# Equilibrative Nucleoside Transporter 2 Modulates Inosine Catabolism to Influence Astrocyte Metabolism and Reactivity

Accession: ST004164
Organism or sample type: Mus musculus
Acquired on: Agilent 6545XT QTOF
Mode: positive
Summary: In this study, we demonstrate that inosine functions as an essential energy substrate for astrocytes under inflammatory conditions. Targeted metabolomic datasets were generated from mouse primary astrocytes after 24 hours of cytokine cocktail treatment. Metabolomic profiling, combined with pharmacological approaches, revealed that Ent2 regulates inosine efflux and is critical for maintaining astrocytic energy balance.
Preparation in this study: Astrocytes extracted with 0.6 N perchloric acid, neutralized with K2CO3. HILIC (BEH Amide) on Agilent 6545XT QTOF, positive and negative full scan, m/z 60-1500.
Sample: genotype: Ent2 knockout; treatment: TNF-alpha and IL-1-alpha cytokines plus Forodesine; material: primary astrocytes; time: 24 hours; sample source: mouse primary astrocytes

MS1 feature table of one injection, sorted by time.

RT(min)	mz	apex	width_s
0.83	392.254	9.9e2	2
0.83	107.086	4.9e2	3
0.83	142.122	4.5e2	3
0.84	487.961	1.6e3	12
0.84	135.081	1.6e3	3
0.84	281.138	1.3e3	3
0.84	251.999	1.3e3	17
0.84	719.928	1.1e3	11
0.84	604.944	1.0e3	11
0.84	91.054	8.5e2	3
0.84	489.959	7.8e2	9
0.84	838.908	7.5e2	11
0.84	372.976	7.2e2	15
0.84	1072.872	5.7e2	14
0.84	602.946	5.6e2	11
0.84	295.117	5.5e2	2
0.84	606.941	5.4e2	17
0.85	288.289	1.6e3	3
0.85	485.964	1.3e3	14
0.85	957.887	1.0e3	9
0.85	955.890	7.9e2	11
0.85	840.905	7.8e2	9
0.85	725.921	7.5e2	10
0.85	842.902	4.6e2	13
0.85	1191.852	3.8e2	8
0.86	387.191	4.6e2	2
0.86	120.089	3.6e2	2
0.87	836.910	3.8e2	8
0.88	1078.863	3.1e2	7
0.89	138.127	3.7e2	4
0.90	1076.867	6.2e2	11
0.90	142.035	3.9e2	5
0.91	1074.869	8.0e2	13
0.91	1189.853	2.6e2	5
0.92	1193.849	3.0e2	8
0.93	696.435	1.6e3	2
0.93	503.654	1.6e3	2
0.93	518.328	1.6e3	2
0.93	488.978	1.5e3	2
0.93	401.262	1.5e3	2
0.93	273.166	1.4e3	2
0.93	560.362	1.3e3	2
0.93	577.366	1.3e3	2
0.93	474.303	1.3e3	2
0.93	746.461	1.3e3	2
0.93	547.679	1.2e3	2
0.93	584.355	1.1e3	2
0.93	533.004	1.1e3	2
0.93	562.350	1.1e3	2
0.93	740.462	1.1e3	1
0.93	103.075	1.0e3	2
0.93	650.395	1.0e3	2
0.93	59.049	1.0e3	8
0.93	628.382	9.9e2	2
0.93	768.475	9.3e2	2
0.93	694.419	9.2e2	2
0.93	555.351	9.1e2	2
0.93	459.626	8.8e2	2
0.93	489.815	8.7e2	2
0.93	392.748	8.3e2	2
0.93	784.487	8.3e2	2
0.93	124.025	8.3e2	5
0.93	284.206	8.2e2	2
0.93	526.833	8.0e2	2
0.93	540.331	7.7e2	2
0.93	604.351	7.4e2	2
0.93	482.305	7.4e2	2
0.93	414.762	7.3e2	2
0.93	253.996	7.2e2	13
0.93	790.488	6.4e2	2
0.93	393.209	5.8e2	2
0.93	323.171	4.9e2	6
0.93	560.326	4.8e2	4
0.93	437.235	4.7e2	2
0.93	398.241	4.0e2	5
0.93	562.845	3.7e2	2
0.93	388.253	1.6e3	6
0.93	489.645	4.7e2	2
0.93	143.019	4.1e2	4
0.94	101.008	4.4e2	4
0.95	82.998	9.3e2	7
0.96	349.182	4.6e2	5
0.97	344.227	9.2e2	13
0.97	305.157	7.5e2	6
0.98	194.117	1.1e3	14
0.98	175.152	4.3e2	9
0.98	158.165	4.7e2	7
0.98	300.201	3.7e2	4
0.99	215.223	8.5e2	13
0.99	203.223	6.7e2	7
0.99	225.131	6.2e2	13
0.99	473.264	6.1e2	17
0.99	172.132	3.7e2	5
1.00	254.000	5.2e2	8
1.01	141.110	7.9e2	8
1.01	124.076	3.7e2	8
1.02	261.130	7.8e2	11
1.02	146.164	6.7e2	9
1.03	129.139	5.5e2	8
1.03	79.054	2.4e2	3
